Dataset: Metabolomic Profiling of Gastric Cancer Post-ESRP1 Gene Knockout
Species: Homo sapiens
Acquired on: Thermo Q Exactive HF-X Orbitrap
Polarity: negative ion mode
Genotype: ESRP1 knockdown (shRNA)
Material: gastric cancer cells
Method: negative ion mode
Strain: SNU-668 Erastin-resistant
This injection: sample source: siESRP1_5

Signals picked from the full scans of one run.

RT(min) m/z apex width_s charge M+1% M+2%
6.08 543.195 5.9e5 3 - - -
6.08 311.223 5.8e5 6 - - -
6.08 587.177 5.6e5 2 - - -
6.08 496.282 5.5e5 2 - - -
6.08 545.193 4.1e5 2 - - -
6.08 507.223 4.0e5 2 - - -
6.08 214.879 3.6e5 17 - - -
6.08 603.151 3.3e5 3 - - -
6.08 601.154 3.1e5 2 - - -
6.08 645.136 2.9e5 2 - - -
6.09 253.217 7.6e5 3 - - -
6.09 315.254 7.0e5 3 - - -
6.09 573.180 7.5e5 3 - - -
6.09 371.189 6.3e5 4 - - -
6.09 185.865 5.8e5 11 - - -
6.09 213.149 3.9e5 3 - - -
6.09 249.149 3.0e5 2 - - -
6.10 159.878 7.5e5 27 - - -
6.10 159.844 3.8e5 9 - - -
6.10 162.831 3.8e5 3 - - -
6.10 201.925 3.6e5 20 - - -
6.11 141.867 7.5e5 27 - - -
6.11 112.895 5.4e5 3 - - -
6.11 742.539 4.6e5 15 - - -
6.11 820.562 2.2e6 15 - - -
6.11 195.758 1.0e6 11 - - -
6.11 770.570 4.7e5 9 - - -
6.11 203.922 3.0e5 6 - - -
6.12 128.034 1.5e6 272 - - -
6.12 195.863 9.4e5 3 - - -
6.12 716.522 6.9e5 3 - - -
6.12 91.019 6.1e5 4 - - -
6.12 160.805 5.7e5 7 - - -
6.12 792.530 3.1e5 12 1 73 -
6.12 878.520 2.9e5 5 - - -
6.13 255.233 3.3e6 3 1 15 -
6.13 325.148 1.4e6 3 1 21 -
6.13 473.299 5.1e5 2 - - -
6.13 437.323 4.7e5 2 - - -
6.13 434.304 4.0e5 2 - - -
6.13 470.281 3.8e5 2 - - -
6.13 80.987 3.7e5 24 - - -
6.14 281.248 2.3e6 3 1 18 -
6.14 197.860 1.5e6 8 - - -
6.14 386.164 9.7e5 5 - - -
6.14 380.220 8.3e5 3 - - -
6.14 269.212 7.7e5 3 - - -
6.14 199.858 7.4e5 6 - - -
6.14 496.297 6.8e5 2 - - -
6.14 233.154 6.4e5 6 - - -
6.14 766.515 3.7e5 16 - - -
6.14 847.581 3.6e5 19 1 62 -
6.14 518.278 3.5e5 2 - - -
6.14 277.144 1.2e6 2 - - -
6.14 822.564 1.1e6 14 - - -
6.14 460.319 5.5e5 4 - - -
6.14 92.910 4.5e5 23 - - -
6.14 788.499 3.1e5 12 1 72 -
6.15 498.262 2.4e6 2 1 30 -
6.15 830.591 1.4e6 14 - - -
6.15 313.238 8.0e5 9 - - -
6.15 173.842 6.4e5 11 - - -
6.15 175.839 6.3e5 10 - - -
6.15 243.755 6.2e5 46 - - -
6.15 852.504 5.3e5 8 1 46 -
6.15 170.847 4.1e5 11 - - -
6.16 176.836 1.7e6 11 - - -
6.16 317.212 3.5e5 4 - - -
6.16 387.167 3.0e5 3 - - -
6.16 285.207 2.9e5 6 - - -
6.17 203.799 1.3e6 37 - - -
6.17 343.227 1.2e6 3 1 17 -
6.17 215.165 1.1e6 2 - - -
6.17 199.753 7.8e5 18 - - -
6.17 199.855 7.7e5 12 - - -
6.17 211.830 6.8e5 5 - - -
6.17 222.829 4.6e5 18 - - -
6.17 206.839 3.6e5 3 - - -
6.17 229.920 2.9e5 3 - - -
6.18 821.565 1.7e6 16 - - -
6.18 159.859 1.5e6 10 - - -
6.18 295.228 1.2e6 2 - - -
6.18 122.893 1.2e6 11 - - -
6.18 203.844 1.1e6 6 - - -
6.18 125.872 9.1e5 3 - - -
6.18 215.868 8.9e5 4 - - -
6.18 831.594 7.4e5 14 1 38 -
6.18 217.865 7.0e5 3 - - -
6.18 161.849 5.8e5 10 - - -
6.18 355.111 4.3e5 2 - - -
6.18 514.323 4.1e5 4 - - -
6.18 127.869 4.0e5 11 - - -
6.18 854.503 4.0e5 13 - - -
6.18 208.836 3.7e5 5 - - -
6.18 144.066 3.5e5 12 - - -
6.18 346.727 3.3e5 7 - - -
6.18 398.265 1.3e6 3 - - -
6.18 221.154 1.1e6 2 - - -
6.18 744.554 1.1e6 12 - - -
6.18 345.243 6.5e5 3 - - -
6.18 319.227 6.2e5 5 - - -
6.18 823.566 5.2e5 13 - - -
6.18 408.221 4.3e5 3 - - -
6.18 224.826 4.1e5 14 - - -
6.18 616.981 3.8e5 2 - - -
6.18 324.762 3.7e5 14 - - -
6.18 416.174 3.6e5 5 - - -
6.18 228.813 3.3e5 22 - - -
6.19 461.278 1.3e6 3 1 23 -
6.19 400.179 1.3e6 6 1 28 -
6.19 163.846 6.0e5 8 - - -
6.19 582.236 5.3e5 3 - - -
6.19 173.925 4.4e5 3 - - -
6.19 568.267 4.2e5 3 - - -
6.19 164.897 3.7e5 13 - - -
6.19 602.301 3.6e5 2 - - -
6.19 424.247 3.3e5 3 - - -
6.20 804.575 2.8e6 15 - - -
6.20 666.059 2.1e6 4 1 47 -
6.20 253.217 8.3e5 5 - - -
6.20 494.251 6.2e5 3 - - -
6.20 806.582 5.3e5 11 - - -
6.20 528.308 5.2e5 7 - - -
6.20 146.999 4.8e5 8 - - -
6.20 512.298 4.2e5 3 - - -
6.20 508.220 4.1e5 3 - - -
6.20 327.233 3.9e5 4 - - -
6.20 300.749 3.7e5 22 - - -
6.20 124.890 3.6e5 9 - - -
6.20 389.200 3.1e5 4 - - -
6.21 796.545 1.7e6 14 - - -
6.21 309.174 9.9e5 5 - - -
6.21 558.236 7.7e5 3 1 46 -
6.21 814.515 7.7e5 12 1 66 53
6.21 569.272 5.9e5 4 - - -
6.21 321.814 4.7e5 10 - - -
6.21 199.794 4.1e5 14 - - -
6.22 526.293 3.1e6 3 1 41 -
6.22 555.272 2.6e6 3 1 27 -
6.22 619.288 1.7e6 4 1 39 -
6.22 578.301 7.7e5 3 - - -
6.22 303.233 5.5e5 3 - - -
6.22 319.817 5.0e5 12 - - -
6.22 595.287 4.1e5 5 - - -
6.22 585.255 4.0e5 3 - - -
6.22 92.944 3.2e5 5 - - -
6.22 528.285 3.5e6 4 1 30 36
6.22 538.314 2.3e6 3 1 22 -
6.22 555.304 7.9e5 5 - - -
6.22 323.168 6.2e5 5 - - -
6.22 588.330 4.2e5 3 - - -
6.22 400.691 2.9e5 17 - - -
6.23 327.163 2.5e6 4 1 21 -
6.23 795.550 2.1e6 16 - - -
6.23 805.578 1.4e6 14 - - -
6.23 481.256 1.1e6 4 1 21 -
6.23 353.200 6.2e5 3 - - -
6.23 824.544 5.2e5 11 - - -
6.23 421.226 4.3e5 3 - - -
6.23 174.886 3.9e5 11 - - -
6.23 279.233 2.9e5 2 - - -
6.24 476.277 1.9e6 3 1 27 -
6.24 369.127 1.5e6 5 1 21 33
6.24 554.301 1.3e6 4 - - -
6.24 130.991 1.1e6 10 - - -
6.24 408.251 7.8e5 3 - - -
6.24 360.221 3.9e5 4 - - -
6.24 199.795 3.3e5 8 - - -
6.24 752.536 3.1e5 11 - - -
6.24 302.746 3.1e5 11 - - -
6.24 178.833 3.0e5 11 - - -
6.24 218.874 2.9e5 16 - - -
6.25 504.309 9.5e5 4 - - -
6.25 564.330 8.9e5 3 - - -
6.25 396.146 5.8e5 5 - - -
6.25 410.236 5.6e5 3 - - -
6.25 357.174 5.3e5 5 - - -
6.25 283.191 4.8e5 3 - - -
6.25 201.906 3.8e5 10 - - -
6.26 197.858 1.5e6 31 - - -
6.26 502.293 1.2e6 3 1 33 -
6.26 464.277 5.0e5 3 - - -
6.26 272.795 4.7e5 22 - - -
6.26 546.282 4.5e5 4 - - -
6.26 369.752 3.5e5 10 - - -
6.26 581.320 3.1e5 4 - - -
6.26 113.925 1.3e6 7 - - -
6.26 507.272 8.0e5 4 - - -
6.26 797.547 7.4e5 14 - - -
6.26 621.303 6.2e5 5 - - -
6.26 284.223 4.9e5 2 - - -
6.26 386.237 4.6e5 3 - - -
6.26 533.288 4.5e5 4 - - -
6.26 353.778 3.7e5 11 - - -
6.26 124.983 3.4e5 11 - - -
6.26 580.317 3.2e5 2 - - -
6.26 131.070 3.2e5 7 - - -
6.26 322.838 2.8e5 5 - - -
6.27 243.196 1.9e6 3 - - -
6.27 374.246 1.1e6 3 - - -
